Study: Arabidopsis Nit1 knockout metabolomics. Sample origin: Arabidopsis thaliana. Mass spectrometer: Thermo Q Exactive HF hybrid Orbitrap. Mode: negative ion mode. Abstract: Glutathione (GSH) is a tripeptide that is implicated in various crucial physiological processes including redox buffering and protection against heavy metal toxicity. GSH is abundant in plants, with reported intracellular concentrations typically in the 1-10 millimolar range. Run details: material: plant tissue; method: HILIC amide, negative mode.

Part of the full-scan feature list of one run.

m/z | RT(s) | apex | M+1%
249.025 | 432 | 5.7e5 | 10
466.169 | 432 | 5.0e5 | 18
267.036 | 432 | 4.4e5 | 11
112.039 | 432 | 4.1e5 | -
159.985 | 432 | 3.1e5 | -
113.023 | 432 | 1.1e6 | -
210.044 | 432 | 9.0e5 | 7
143.034 | 432 | 6.8e5 | -
329.088 | 432 | 4.6e5 | 14
469.208 | 433 | 4.5e5 | 28
87.008 | 433 | 3.6e5 | -
515.214 | 433 | 3.2e5 | 23
464.073 | 434 | 1.7e6 | 17
116.034 | 434 | 3.4e5 | -
71.013 | 435 | 1.8e6 | -
143.034 | 436 | 2.2e6 | -
101.023 | 436 | 2.1e6 | -
142.998 | 436 | 1.8e6 | -
223.065 | 436 | 1.1e6 | 9
215.103 | 436 | 6.0e5 | -
100.932 | 436 | 5.9e5 | -
112.039 | 436 | 5.1e5 | -
147.065 | 436 | 4.0e5 | -
162.939 | 436 | 3.8e5 | -
78.985 | 437 | 7.6e5 | -
129.018 | 437 | 6.9e5 | -
111.019 | 437 | 5.8e5 | -
111.008 | 437 | 3.2e5 | -
209.009 | 437 | 9.5e5 | 11
155.009 | 437 | 8.9e5 | 7
239.020 | 438 | 6.3e5 | 11
148.043 | 438 | 2.4e6 | -
128.034 | 438 | 2.4e6 | -
91.002 | 438 | 1.7e6 | -
149.044 | 438 | 1.4e6 | -
87.007 | 438 | 1.1e6 | -
327.130 | 438 | 9.9e5 | 17
340.125 | 439 | 2.2e6 | 12
111.008 | 439 | 5.6e5 | -
227.020 | 439 | 4.1e5 | -
428.196 | 439 | 5.5e5 | -
248.133 | 439 | 4.2e5 | -
101.023 | 440 | 2.2e6 | -
201.088 | 440 | 5.9e5 | -
219.077 | 440 | 5.7e5 | -
399.141 | 440 | 3.6e5 | 9
384.097 | 440 | 3.3e5 | -
87.007 | 440 | 2.1e6 | 5
131.034 | 441 | 2.4e6 | -
403.125 | 441 | 1.7e6 | 17
99.008 | 441 | 9.3e5 | -
63.991 | 441 | 3.5e5 | -
427.161 | 441 | 3.2e5 | -
144.922 | 441 | 3.2e5 | -
583.189 | 441 | 3.2e5 | -
338.110 | 441 | 2.5e6 | -
194.049 | 441 | 2.3e6 | -
174.076 | 441 | 1.4e6 | -
471.151 | 441 | 1.1e6 | -
283.078 | 441 | 1.1e6 | -
176.002 | 441 | 1.1e6 | -
344.099 | 441 | 8.5e5 | 14
469.076 | 441 | 8.1e5 | 17
374.112 | 441 | 7.9e5 | -
401.109 | 441 | 4.7e5 | -
62.798 | 441 | 4.3e5 | -
453.102 | 441 | 4.3e5 | -
356.066 | 441 | 3.9e5 | -
248.078 | 441 | 3.7e5 | -
559.131 | 441 | 3.4e5 | -
256.059 | 441 | 3.4e5 | -
98.024 | 441 | 3.1e5 | -
100.932 | 442 | 1.0e6 | -
95.013 | 442 | 8.3e5 | -
231.098 | 442 | 4.4e5 | -
252.051 | 442 | 3.4e5 | -
174.040 | 442 | 3.1e5 | -
128.959 | 442 | 1.7e6 | -
142.050 | 443 | 2.1e6 | -
339.112 | 443 | 1.3e6 | 14
226.035 | 443 | 4.5e5 | -
120.037 | 443 | 4.4e5 | -
179.064 | 443 | 4.4e5 | -
169.040 | 443 | 4.2e5 | -
214.072 | 443 | 4.1e5 | -
187.072 | 443 | 3.4e5 | -
472.155 | 443 | 3.3e5 | -
102.027 | 443 | 3.1e5 | -
315.072 | 444 | 3.4e6 | 17
100.932 | 444 | 9.4e5 | -
495.136 | 444 | 5.3e5 | -
179.012 | 444 | 4.2e5 | -
322.115 | 444 | 2.1e6 | 13
142.050 | 444 | 2.0e6 | -
299.099 | 444 | 1.1e6 | -
179.045 | 444 | 4.3e5 | -
179.101 | 444 | 4.0e5 | -
85.028 | 444 | 1.9e6 | 6
129.018 | 444 | 1.6e6 | -
233.030 | 444 | 1.3e6 | 14
244.119 | 444 | 1.2e6 | 14
99.008 | 444 | 1.2e6 | -
323.081 | 444 | 1.0e6 | -
100.932 | 444 | 1.0e6 | -
125.023 | 444 | 8.5e5 | -
367.105 | 444 | 8.2e5 | -
223.025 | 444 | 7.5e5 | -
144.037 | 444 | 5.6e5 | -
388.125 | 444 | 4.8e5 | -
60.513 | 444 | 4.3e5 | -
354.141 | 444 | 4.2e5 | -
553.142 | 444 | 4.2e5 | 22
218.049 | 444 | 3.6e5 | -
117.018 | 444 | 3.4e5 | -
115.039 | 444 | 3.0e5 | -
181.059 | 445 | 8.2e5 | -
163.024 | 445 | 1.7e6 | -
403.125 | 445 | 9.7e5 | 23
213.088 | 445 | 5.8e5 | -
203.056 | 446 | 2.4e6 | 8
154.998 | 446 | 1.2e6 | -
120.037 | 446 | 4.9e5 | -
131.034 | 446 | 3.6e6 | -
149.045 | 446 | 3.2e6 | 6
142.998 | 446 | 2.7e6 | 7
173.008 | 446 | 2.3e6 | -
370.064 | 446 | 1.6e6 | 14
95.013 | 446 | 1.1e6 | 5
244.056 | 446 | 7.4e5 | 9
218.033 | 446 | 6.4e5 | -
368.120 | 446 | 5.4e5 | -
356.121 | 446 | 5.4e5 | -
73.028 | 446 | 5.0e5 | -
353.073 | 446 | 4.7e5 | 12
337.151 | 446 | 4.3e5 | -
83.013 | 446 | 4.3e5 | -
217.036 | 446 | 4.0e5 | -
237.044 | 446 | 3.7e5 | -
163.060 | 446 | 3.4e5 | -
97.028 | 446 | 3.0e5 | -
401.076 | 446 | 3.0e5 | -
373.118 | 447 | 4.0e6 | -
87.007 | 447 | 2.2e6 | -
383.066 | 447 | 4.9e5 | -
340.125 | 447 | 2.9e6 | 14
160.007 | 449 | 3.8e5 | -
128.958 | 449 | 2.0e6 | -
179.048 | 449 | 3.1e5 | -
313.114 | 449 | 3.7e6 | 10
358.099 | 449 | 1.4e6 | -
202.072 | 449 | 1.2e6 | -
341.109 | 449 | 1.2e6 | 11
99.008 | 449 | 1.1e6 | -
146.965 | 449 | 8.8e5 | -
330.104 | 449 | 6.4e5 | 18
129.975 | 449 | 5.6e5 | -
374.122 | 449 | 4.7e5 | -
331.080 | 449 | 3.5e5 | -
91.002 | 451 | 1.5e6 | -
236.005 | 451 | 9.6e5 | 7
159.065 | 451 | 2.0e6 | -
501.162 | 451 | 1.9e6 | 24
207.029 | 451 | 1.8e6 | 12
299.077 | 451 | 1.5e6 | 15
88.987 | 451 | 1.3e6 | -
103.002 | 451 | 9.6e5 | -
100.932 | 451 | 9.2e5 | -
352.140 | 451 | 8.3e5 | 21
387.094 | 451 | 6.6e5 | -
175.060 | 451 | 6.2e5 | -
339.072 | 451 | 5.3e5 | -
534.019 | 451 | 5.3e5 | -
144.077 | 451 | 5.0e5 | -
116.927 | 451 | 4.5e5 | -
362.073 | 451 | 4.3e5 | -
321.102 | 451 | 4.2e5 | -
245.067 | 451 | 4.0e5 | -
129.055 | 451 | 3.8e5 | -
137.023 | 451 | 3.4e5 | -
503.179 | 451 | 3.1e5 | -
191.019 | 452 | 3.7e6 | 7
223.025 | 452 | 3.3e6 | 9
226.996 | 452 | 3.2e6 | 6
129.018 | 452 | 3.0e6 | 7
209.009 | 452 | 1.2e6 | -
303.036 | 452 | 1.1e6 | 12
313.093 | 452 | 1.0e6 | -
231.932 | 452 | 9.3e5 | -
249.062 | 452 | 8.3e5 | -
325.057 | 452 | 7.6e5 | -
518.045 | 452 | 6.9e5 | -
241.046 | 452 | 6.7e5 | -
317.124 | 452 | 6.3e5 | -
111.008 | 452 | 5.9e5 | 5
239.020 | 452 | 5.8e5 | -
197.009 | 452 | 5.6e5 | -
112.514 | 452 | 5.5e5 | -
319.031 | 452 | 5.4e5 | -
135.044 | 452 | 5.3e5 | -
513.209 | 452 | 4.6e5 | -
291.036 | 452 | 4.4e5 | 10
511.184 | 452 | 4.4e5 | -
96.959 | 452 | 4.1e5 | -
261.025 | 452 | 3.9e5 | -
233.030 | 452 | 3.6e5 | -
218.067 | 452 | 3.3e5 | -
245.043 | 452 | 3.5e5 | -
272.063 | 453 | 1.4e6 | -
115.002 | 453 | 3.0e6 | -
359.099 | 453 | 3.2e5 | -
160.061 | 454 | 1.4e6 | 7
172.061 | 454 | 9.3e5 | 11
238.036 | 454 | 7.9e5 | -
341.073 | 454 | 6.3e5 | -
131.034 | 454 | 1.8e6 | -
234.023 | 454 | 6.2e5 | -
75.007 | 454 | 5.6e5 | -
330.112 | 454 | 5.6e5 | -
352.125 | 454 | 4.9e5 | -
174.016 | 454 | 4.6e5 | -
174.981 | 454 | 3.7e5 | -
315.094 | 454 | 3.4e5 | -
142.998 | 454 | 2.0e6 | 6
209.066 | 454 | 1.6e6 | 10
219.014 | 454 | 7.1e5 | -
61.987 | 455 | 2.6e6 | -
231.049 | 455 | 3.9e5 | -
125.023 | 455 | 3.7e5 | -
316.948 | 455 | 1.2e6 | -
384.936 | 455 | 5.3e5 | -
452.923 | 455 | 3.7e5 | -
504.029 | 456 | 2.7e6 | 14
248.960 | 456 | 1.8e6 | -
180.972 | 456 | 1.4e6 | -
222.983 | 456 | 6.2e5 | -
384.080 | 456 | 4.6e5 | -
346.019 | 456 | 4.2e5 | -
184.058 | 456 | 3.6e5 | -
174.968 | 456 | 3.3e5 | -
217.033 | 457 | 2.9e6 | -
296.135 | 457 | 8.4e5 | -
125.023 | 457 | 3.6e5 | -
143.034 | 457 | 3.8e6 | 9
181.071 | 457 | 1.9e6 | -
142.998 | 457 | 1.8e6 | -
297.119 | 457 | 1.7e6 | 14
116.071 | 457 | 1.3e6 | -
243.012 | 457 | 1.0e6 | -
196.022 | 457 | 9.6e5 | -
223.028 | 457 | 7.2e5 | -
95.013 | 457 | 5.9e5 | -
341.109 | 457 | 4.8e5 | -
294.120 | 457 | 4.5e5 | -
285.083 | 457 | 4.2e6 | 12
323.135 | 457 | 3.3e6 | 18
343.125 | 457 | 3.0e6 | 15
168.033 | 457 | 2.7e6 | -
131.034 | 457 | 2.2e6 | -
146.045 | 457 | 1.8e6 | -
221.049 | 457 | 1.8e6 | -
278.032 | 457 | 1.7e6 | 13
309.113 | 457 | 1.6e6 | 17
133.066 | 457 | 1.4e6 | -
195.033 | 457 | 1.2e6 | -
304.068 | 457 | 9.6e5 | -
326.110 | 457 | 9.1e5 | -
277.055 | 457 | 7.9e5 | -
447.172 | 457 | 7.5e5 | -
321.081 | 457 | 7.5e5 | -
201.001 | 457 | 6.2e5 | -
234.023 | 457 | 5.7e5 | -
177.076 | 457 | 5.0e5 | -
313.130 | 457 | 4.4e5 | -
73.028 | 457 | 4.3e5 | -
572.017 | 457 | 4.1e5 | -
424.022 | 457 | 4.0e5 | -
301.060 | 457 | 4.0e5 | -
315.094 | 457 | 4.0e5 | -
423.029 | 457 | 3.9e5 | -
109.010 | 457 | 3.7e5 | -
506.024 | 457 | 3.6e5 | -
390.054 | 457 | 3.4e5 | -
147.029 | 458 | 2.3e6 | 14
341.073 | 458 | 6.5e5 | -
122.024 | 458 | 2.7e6 | 11
174.388 | 458 | 3.4e5 | -
175.662 | 458 | 3.2e5 | -
129.018 | 459 | 5.0e6 | -
238.036 | 459 | 4.9e6 | 9
145.013 | 459 | 4.3e6 | -
87.007 | 459 | 3.9e6 | 4
295.067 | 459 | 3.3e6 | 13
172.097 | 459 | 2.6e6 | -
106.980 | 459 | 2.3e6 | -
182.990 | 459 | 2.1e6 | -
142.050 | 459 | 1.6e6 | -
111.008 | 459 | 1.1e6 | -
167.020 | 459 | 1.1e6 | -
129.038 | 459 | 1.1e6 | -
193.035 | 459 | 9.8e5 | -
361.067 | 459 | 7.4e5 | -
219.051 | 459 | 7.3e5 | -
339.093 | 459 | 5.4e5 | -
357.083 | 459 | 5.3e5 | -
134.907 | 459 | 4.1e5 | -
131.160 | 459 | 3.9e5 | -
126.019 | 459 | 3.9e5 | -
305.050 | 459 | 3.7e5 | -
207.033 | 459 | 3.6e5 | -
144.066 | 459 | 3.4e5 | -
79.956 | 459 | 3.3e5 | -
103.039 | 459 | 3.2e5 | -
422.026 | 459 | 3.6e6 | -
85.028 | 459 | 1.8e6 | -
189.076 | 459 | 7.1e5 | -
216.051 | 459 | 6.1e5 | -
114.055 | 459 | 4.4e5 | -
231.015 | 459 | 3.7e5 | -
351.057 | 460 | 1.4e6 | -
355.088 | 460 | 7.9e5 | -
218.067 | 460 | 3.4e5 | -
61.987 | 460 | 4.5e6 | -
72.992 | 460 | 1.2e6 | -
193.071 | 460 | 7.2e5 | -
191.056 | 461 | 4.8e6 | 8
185.021 | 461 | 2.8e6 | -
242.052 | 461 | 1.4e6 | -
158.045 | 461 | 1.4e6 | -
360.114 | 461 | 9.5e5 | -
215.032 | 461 | 9.0e5 | -
447.173 | 461 | 8.4e5 | -
338.110 | 461 | 8.4e5 | -
144.029 | 461 | 8.0e5 | -
389.130 | 461 | 7.4e5 | -
174.016 | 461 | 5.5e5 | -
341.073 | 461 | 5.1e5 | -
510.192 | 461 | 5.0e5 | -
159.029 | 461 | 4.1e5 | -
132.029 | 461 | 3.3e5 | -
272.063 | 461 | 3.6e6 | -
359.120 | 461 | 2.9e6 | -
177.040 | 461 | 1.9e6 | 6
162.040 | 461 | 1.9e6 | -
467.168 | 461 | 1.2e6 | 32
315.094 | 461 | 1.0e6 | -
302.073 | 461 | 9.9e5 | -
233.080 | 461 | 9.8e5 | 36
245.043 | 461 | 9.7e5 | -
253.093 | 461 | 6.9e5 | -
234.023 | 461 | 6.6e5 | -
351.157 | 461 | 5.8e5 | -
316.088 | 461 | 5.1e5 | -
254.016 | 461 | 3.6e5 | -
209.066 | 462 | 2.9e6 | 8
299.099 | 462 | 1.7e6 | 10
146.965 | 462 | 7.0e5 | -
201.088 | 462 | 3.4e5 | -
239.059 | 462 | 9.0e5 | -
267.055 | 462 | 8.5e5 | -
120.995 | 462 | 3.5e5 | -
132.066 | 463 | 8.1e5 | -
382.101 | 463 | 1.1e6 | 12
309.119 | 464 | 2.5e6 | 15
217.992 | 464 | 9.4e5 | -
289.018 | 464 | 6.2e5 | 9
202.072 | 464 | 3.8e5 | -
91.002 | 464 | 2.1e6 | -
500.142 | 464 | 4.2e5 | 25
132.986 | 464 | 8.2e5 | -
133.008 | 464 | 7.2e5 | -
133.041 | 465 | 8.5e5 | 6
260.024 | 465 | 8.2e5 | 17
203.067 | 465 | 7.4e5 | -
103.002 | 465 | 1.3e6 | -
154.998 | 465 | 1.2e6 | 7
215.019 | 465 | 7.1e5 | 10
175.035 | 465 | 6.2e5 | -
237.044 | 465 | 5.3e5 | 5
277.020 | 465 | 4.6e5 | 7
259.010 | 465 | 4.1e5 | -
132.029 | 465 | 4.0e5 | -
304.068 | 465 | 3.3e5 | -
217.035 | 465 | 3.2e5 | -
295.031 | 465 | 3.2e5 | -
133.040 | 466 | 7.1e5 | -
132.984 | 466 | 7.0e5 | -
341.091 | 466 | 4.8e5 | -
176.002 | 466 | 4.4e5 | -
199.024 | 466 | 3.5e5 | -
260.078 | 466 | 3.2e5 | -
75.007 | 467 | 7.3e5 | -
88.039 | 467 | 1.8e6 | -
349.089 | 467 | 9.0e5 | -
380.084 | 467 | 7.0e5 | -
411.079 | 467 | 4.3e5 | 16
305.052 | 467 | 3.9e5 | -
159.040 | 467 | 3.4e5 | -
252.055 | 469 | 3.6e5 | -
335.062 | 469 | 6.6e5 | 10
261.073 | 469 | 4.3e5 | 11
